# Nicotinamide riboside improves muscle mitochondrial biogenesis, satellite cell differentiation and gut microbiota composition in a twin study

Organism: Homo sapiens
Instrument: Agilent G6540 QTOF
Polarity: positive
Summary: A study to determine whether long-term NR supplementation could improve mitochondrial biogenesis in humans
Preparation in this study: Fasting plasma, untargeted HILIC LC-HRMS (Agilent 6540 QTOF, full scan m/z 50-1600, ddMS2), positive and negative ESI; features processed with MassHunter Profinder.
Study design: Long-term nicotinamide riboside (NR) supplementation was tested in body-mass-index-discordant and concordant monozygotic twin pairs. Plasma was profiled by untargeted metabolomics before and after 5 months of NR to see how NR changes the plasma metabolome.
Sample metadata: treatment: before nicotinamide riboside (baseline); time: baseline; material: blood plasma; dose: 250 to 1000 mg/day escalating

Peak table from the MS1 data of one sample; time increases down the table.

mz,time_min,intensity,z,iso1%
344.014,6.46,1.3e3,-,-
302.020,6.46,9.8e2,-,-
1405.018,6.46,9.8e2,-,-
1090.942,6.46,6.1e2,-,-
1248.983,6.46,5.4e2,2,92
1420.990,6.46,4.9e2,1,106
675.677,6.46,4.7e2,-,-
689.017,6.46,4.5e2,-,-
1089.947,6.46,4.2e2,-,-
1092.953,6.47,1.1e3,1,54
1435.953,6.47,9.9e2,-,-
1091.945,6.47,9.8e2,-,-
243.288,6.47,8.2e2,-,-
1381.033,6.47,6.3e2,-,-
1075.977,6.47,6.3e2,2,70
729.974,6.47,5.7e2,1,71
382.991,6.47,4.8e2,-,-
1064.486,6.47,4.8e2,1,65
1404.025,6.47,4.6e2,-,-
303.027,6.47,4.5e2,-,-
644.491,6.47,4.5e2,-,-
381.986,6.48,9.5e2,-,-
157.134,6.48,5.5e2,-,-
156.112,6.48,5.0e2,-,-
679.513,6.48,4.2e2,-,-
1460.938,6.48,4.1e2,-,-
713.001,6.49,9.8e2,-,-
232.014,6.49,8.7e2,-,-
787.954,6.49,8.0e2,1,52
273.041,6.49,6.9e2,-,-
316.322,6.49,6.4e2,-,-
358.368,6.49,5.6e2,-,-
1133.958,6.49,4.2e2,-,-
716.010,6.50,7.8e2,-,-
226.181,6.50,4.9e2,-,-
746.947,6.50,4.8e2,-,-
242.223,6.50,4.5e2,-,-
487.948,6.51,1.1e3,-,-
1081.991,6.51,5.8e2,-,-
516.103,6.51,5.2e2,-,-
703.517,6.51,5.1e2,-,-
225.128,6.51,4.2e2,-,-
367.991,6.52,1.8e3,-,-
786.953,6.52,8.0e2,-,-
370.002,6.52,7.7e2,-,-
395.357,6.52,7.2e2,-,-
132.075,6.52,6.9e2,-,-
1082.996,6.52,6.4e2,-,-
712.006,6.52,6.1e2,-,-
528.969,6.52,4.0e2,-,-
1459.938,6.52,4.0e2,-,-
336.315,6.53,8.0e2,-,-
195.184,6.53,4.9e2,-,-
468.091,6.53,4.3e2,-,-
493.064,6.54,1.9e3,-,-
839.069,6.54,1.1e3,-,-
84.044,6.54,5.9e2,-,-
243.207,6.54,4.3e2,-,-
113.071,6.55,1.8e3,-,-
867.115,6.55,1.6e3,1,78
544.094,6.55,1.5e3,-,-
494.067,6.55,1.4e3,-,-
889.098,6.55,7.0e2,-,-
736.989,6.55,6.7e2,-,-
866.114,6.55,6.2e2,-,-
540.442,6.55,6.1e2,-,-
515.047,6.55,5.9e2,-,-
70.065,6.56,1.2e3,-,-
543.085,6.56,1.0e3,-,-
115.086,6.56,9.0e2,-,-
116.070,6.56,7.0e2,-,-
133.098,6.56,6.1e2,-,-
311.314,6.56,6.1e2,-,-
325.200,6.56,4.2e2,-,-
264.119,6.57,1.5e3,-,-
164.092,6.58,1.9e3,-,-
219.098,6.58,1.5e3,-,-
350.326,6.58,1.2e3,-,-
409.371,6.58,5.9e2,-,-
198.160,6.58,5.6e2,-,-
513.417,6.58,4.5e2,-,-
272.234,6.58,4.3e2,-,-
786.959,6.58,4.3e2,-,-
222.113,6.59,1.0e3,-,-
336.322,6.60,6.2e2,-,-
184.146,6.60,4.5e2,-,-
644.496,6.60,4.1e2,-,-
390.981,6.61,7.1e2,-,-
317.054,6.61,6.1e2,-,-
226.182,6.61,6.0e2,-,-
195.185,6.61,4.1e2,-,-
157.061,6.62,1.3e3,-,-
389.973,6.62,7.2e2,-,-
223.988,6.62,6.6e2,-,-
381.987,6.62,6.3e2,-,-
210.161,6.62,5.5e2,-,-
182.962,6.62,5.2e2,-,-
266.222,6.62,5.1e2,-,-
1092.967,6.62,4.6e2,-,-
199.132,6.63,7.7e2,-,-
364.338,6.63,5.2e2,-,-
497.423,6.63,4.1e2,-,-
198.127,6.64,2.2e3,-,-
349.020,6.64,5.7e2,-,-
358.092,6.64,5.0e2,-,-
452.394,6.65,1.1e3,-,-
614.485,6.65,8.3e2,-,-
780.635,6.65,5.1e2,-,-
312.326,6.65,4.9e2,-,-
741.001,6.65,4.7e2,-,-
165.111,6.65,4.6e2,-,-
728.979,6.65,4.4e2,-,-
1070.990,6.65,4.1e2,1,87
170.128,6.65,4.1e2,-,-
244.191,6.66,9.2e2,-,-
122.053,6.66,7.8e2,-,-
225.131,6.66,4.9e2,-,-
742.997,6.66,4.2e2,-,-
724.981,6.67,9.9e2,1,67
152.118,6.67,7.5e2,-,-
435.322,6.68,7.3e2,-,-
428.336,6.68,6.0e2,-,-
540.448,6.69,8.0e2,-,-
708.508,6.69,6.0e2,-,-
162.127,6.69,5.8e2,-,-
538.538,6.69,5.4e2,-,-
112.039,6.69,4.7e2,-,-
242.222,6.69,4.5e2,-,-
746.960,6.70,8.9e2,1,47
384.401,6.70,4.5e2,-,-
421.997,6.71,8.9e2,-,-
239.147,6.71,5.0e2,-,-
565.566,6.72,6.4e2,-,-
707.489,6.72,5.5e2,-,-
137.070,6.72,4.5e2,-,-
563.092,6.73,7.6e2,-,-
171.077,6.73,6.0e2,-,-
184.142,6.73,5.0e2,-,-
617.025,6.73,4.9e2,-,-
585.071,6.73,4.0e2,-,-
208.169,6.73,4.0e2,-,-
189.087,6.74,1.0e3,-,-
595.047,6.74,8.6e2,-,-
420.999,6.74,7.9e2,-,-
423.999,6.74,7.8e2,-,-
600.467,6.74,5.9e2,-,-
562.083,6.74,5.5e2,-,-
400.978,6.74,4.9e2,-,-
599.049,6.74,4.9e2,-,-
243.289,6.74,4.8e2,-,-
618.029,6.74,4.0e2,-,-
123.085,6.75,1.3e3,-,-
226.159,6.75,7.1e2,-,-
225.127,6.75,5.4e2,-,-
223.991,6.75,5.3e2,-,-
111.055,6.75,4.1e2,-,-
395.997,6.76,6.8e2,-,-
226.179,6.76,6.5e2,-,-
316.322,6.76,5.1e2,-,-
424.976,6.76,5.1e2,-,-
198.158,6.76,4.6e2,-,-
114.091,6.76,4.1e2,-,-
419.997,6.77,2.1e3,-,-
692.015,6.77,4.6e2,-,-
745.958,6.77,4.6e2,-,-
768.943,6.77,4.0e2,-,-
129.104,6.78,5.2e2,-,-
282.280,6.78,5.0e2,-,-
181.169,6.78,4.2e2,-,-
394.166,6.79,8.0e2,-,-
336.322,6.79,6.9e2,-,-
483.407,6.79,6.4e2,1,37
208.131,6.79,5.6e2,-,-
272.233,6.79,5.5e2,-,-
399.983,6.79,4.9e2,-,-
146.081,6.79,4.4e2,-,-
398.977,6.80,8.7e2,-,-
420.961,6.81,4.0e2,-,-
428.333,6.82,6.8e2,-,-
205.083,6.82,4.8e2,-,-
229.198,6.83,5.6e2,-,-
90.935,6.83,4.9e2,-,-
340.351,6.83,4.4e2,-,-
322.285,6.84,6.3e2,-,-
628.498,6.84,5.9e2,-,-
219.098,6.85,7.5e2,-,-
203.065,6.85,5.7e2,-,-
644.493,6.85,4.7e2,-,-
152.118,6.85,4.4e2,-,-
333.298,6.85,4.0e2,-,-
384.347,6.86,1.1e3,-,-
199.130,6.86,6.4e2,-,-
472.966,6.86,4.6e2,-,-
780.631,6.86,4.3e2,-,-
225.131,6.87,5.9e2,-,-
437.344,6.87,5.1e2,-,-
284.295,6.88,1.4e3,-,-
357.251,6.88,7.8e2,-,-
538.536,6.88,5.6e2,-,-
470.967,6.88,5.0e2,-,-
476.949,6.88,4.2e2,-,-
227.174,6.89,6.6e2,-,-
384.405,6.89,4.5e2,-,-
394.164,6.90,9.2e2,-,-
125.985,6.90,8.6e2,-,-
485.992,6.90,8.5e2,-,-
439.382,6.90,6.7e2,-,-
490.949,6.90,5.7e2,-,-
469.966,6.90,4.8e2,-,-
468.965,6.91,9.1e2,-,-
537.536,6.92,9.4e2,-,-
325.204,6.92,5.4e2,-,-
311.314,6.92,4.9e2,-,-
172.955,6.92,4.6e2,-,-
103.050,6.92,4.2e2,-,-
127.086,6.92,3.9e2,-,-
134.045,6.93,9.1e2,-,-
195.185,6.93,4.6e2,-,-
453.397,6.93,4.3e2,-,-
244.192,6.94,9.4e2,-,-
436.344,6.94,9.3e2,-,-
145.075,6.94,5.1e2,-,-
239.148,6.94,4.4e2,-,-
556.019,6.96,7.7e2,-,-
501.077,6.96,5.3e2,-,-
365.065,6.98,1.4e3,-,-
502.085,6.98,1.1e3,-,-
240.030,6.98,4.8e2,-,-
689.110,6.98,4.7e2,-,-
242.222,6.98,4.4e2,-,-
200.041,6.99,9.7e2,-,-
387.047,6.99,7.7e2,-,-
373.069,6.99,7.3e2,-,-
256.001,6.99,7.2e2,-,-
139.050,6.99,5.6e2,-,-
289.292,6.99,5.5e2,-,-
377.326,6.99,4.8e2,-,-
130.087,7.00,1.7e3,-,-
370.118,7.00,1.0e3,-,-
111.055,7.00,5.5e2,-,-
184.144,7.00,5.4e2,-,-
534.040,7.02,9.4e2,-,-
336.322,7.03,6.7e2,-,-
316.321,7.03,4.8e2,-,-
137.071,7.03,4.3e2,-,-
195.147,7.03,4.0e2,-,-
368.995,7.04,5.5e2,-,-
157.133,7.04,4.2e2,-,-
150.112,7.04,4.0e2,-,-
707.490,7.05,5.4e2,-,-
325.200,7.05,4.3e2,-,-
709.507,7.05,3.9e2,-,-
628.503,7.07,4.8e2,-,-
90.935,7.08,4.3e2,-,-
163.123,7.09,5.1e2,-,-
425.366,7.09,5.0e2,-,-
155.118,7.09,4.3e2,-,-
675.673,7.09,3.9e2,-,-
339.155,7.10,2.3e3,1,28
227.176,7.10,8.7e2,-,-
380.336,7.10,8.6e2,-,-
208.134,7.10,6.6e2,-,-
243.287,7.10,5.0e2,-,-
453.398,7.10,4.9e2,-,-
381.340,7.11,4.0e2,-,-
186.982,7.12,7.4e2,-,-
336.314,7.12,5.0e2,-,-
125.071,7.12,4.8e2,-,-
147.076,7.12,4.5e2,-,-
205.154,7.13,7.2e2,-,-
394.162,7.13,5.3e2,-,-
155.080,7.13,4.6e2,-,-
289.293,7.13,4.1e2,-,-
116.070,7.14,7.3e2,-,-
225.132,7.14,5.3e2,-,-
197.101,7.15,2.0e3,-,-
130.097,7.15,9.2e2,-,-
237.233,7.15,5.3e2,-,-
571.459,7.15,4.6e2,-,-
184.986,7.16,1.1e3,-,-
114.056,7.16,6.3e2,-,-
229.198,7.16,4.4e2,-,-
203.064,7.17,5.3e2,-,-
377.330,7.17,4.5e2,-,-
384.399,7.17,4.4e2,-,-
251.185,7.17,4.2e2,-,-
129.101,7.17,3.9e2,-,-
709.515,7.18,3.9e2,-,-
130.159,7.19,1.9e3,-,-
276.195,7.20,8.8e2,-,-
358.370,7.20,4.7e2,-,-
205.082,7.21,7.0e2,-,-
195.185,7.21,6.9e2,-,-
184.145,7.21,6.0e2,-,-
384.347,7.22,9.4e2,-,-
186.980,7.22,5.0e2,-,-
429.401,7.22,4.1e2,-,-
165.111,7.23,3.9e2,-,-
364.341,7.24,8.6e2,1,28
244.190,7.24,8.0e2,-,-
203.064,7.27,5.6e2,-,-
199.130,7.28,8.7e2,-,-
239.149,7.28,4.4e2,-,-
129.102,7.29,1.4e3,-,-
84.081,7.29,1.3e3,-,-
212.143,7.29,7.6e2,-,-
272.235,7.29,6.6e2,-,-
169.095,7.29,6.2e2,-,-
493.122,7.30,9.0e2,-,-
125.986,7.30,5.9e2,-,-
170.094,7.30,5.4e2,-,-
496.419,7.31,9.2e2,-,-
227.113,7.32,7.1e2,-,-
247.039,7.32,6.3e2,-,-
272.232,7.32,5.7e2,-,-
225.132,7.32,5.5e2,-,-
322.284,7.32,4.7e2,-,-
707.488,7.32,4.5e2,-,-
227.171,7.32,4.4e2,-,-
243.287,7.33,7.3e2,-,-
229.197,7.33,5.5e2,-,-
658.510,7.34,4.7e2,-,-
226.180,7.34,4.4e2,-,-
70.065,7.35,1.4e3,-,-
210.158,7.35,4.2e2,-,-
413.265,7.36,4.7e2,-,-
336.319,7.37,6.2e2,-,-
239.146,7.37,5.1e2,-,-
308.289,7.37,4.6e2,-,-
285.299,7.37,4.5e2,-,-
780.637,7.38,4.1e2,-,-
125.985,7.40,7.1e2,-,-
157.170,7.40,6.0e2,-,-
279.158,7.40,4.1e2,-,-
141.958,7.41,1.8e3,-,-
496.421,7.41,1.1e3,-,-
312.361,7.41,7.8e2,-,-
145.076,7.41,5.4e2,-,-
123.054,7.41,4.1e2,-,-
172.956,7.42,9.7e2,-,-
469.391,7.42,4.0e2,-,-
182.985,7.43,2.0e3,-,-
664.457,7.43,9.4e2,-,-
152.118,7.43,7.8e2,-,-
251.185,7.43,5.9e2,-,-
165.111,7.43,4.2e2,-,-
226.159,7.44,8.7e2,-,-
368.999,7.44,4.1e2,-,-
198.159,7.44,4.0e2,-,-
527.158,7.45,5.5e2,-,-
195.185,7.45,5.3e2,-,-
103.049,7.45,3.9e2,-,-
276.119,7.46,1.3e3,-,-
111.092,7.46,4.5e2,-,-
199.127,7.46,4.0e2,-,-
266.222,7.47,5.6e2,-,-
316.321,7.47,4.8e2,-,-
413.265,7.48,5.2e2,-,-
272.234,7.48,4.8e2,-,-
208.133,7.49,6.4e2,-,-
308.294,7.49,5.7e2,-,-
497.423,7.49,4.1e2,-,-
378.324,7.50,3.9e2,-,-
428.384,7.51,4.2e2,-,-
336.324,7.53,6.9e2,-,-
377.325,7.53,4.6e2,-,-
237.231,7.55,6.5e2,-,-
708.502,7.55,4.1e2,-,-
355.011,7.56,1.7e3,-,-
359.006,7.56,9.2e2,-,-
394.161,7.56,6.0e2,-,-
137.070,7.56,5.8e2,-,-
384.402,7.56,5.4e2,-,-
571.461,7.57,4.1e2,-,-
223.990,7.59,8.8e2,-,-
239.016,7.60,1.2e3,-,-
350.016,7.61,1.7e3,-,-
197.990,7.61,6.5e2,-,-
322.286,7.61,5.8e2,-,-
351.331,7.61,4.2e2,-,-
64.015,7.62,1.2e3,-,-
143.118,7.62,5.4e2,-,-
170.128,7.63,4.2e2,-,-
90.935,7.63,4.0e2,-,-
255.940,7.64,4.9e2,-,-
141.959,7.66,1.0e3,-,-
114.091,7.66,5.6e2,-,-
210.160,7.66,4.0e2,-,-
311.313,7.67,5.2e2,-,-
279.160,7.67,4.5e2,-,-
139.050,7.68,5.1e2,-,-
156.077,7.68,4.7e2,-,-
308.295,7.68,4.5e2,-,-
675.674,7.68,3.9e2,-,-
697.028,7.69,1.1e3,-,-
199.131,7.69,6.7e2,-,-
458.019,7.69,4.2e2,-,-
182.985,7.70,1.3e3,-,-
371.000,7.70,1.2e3,-,-
157.169,7.71,4.1e2,-,-
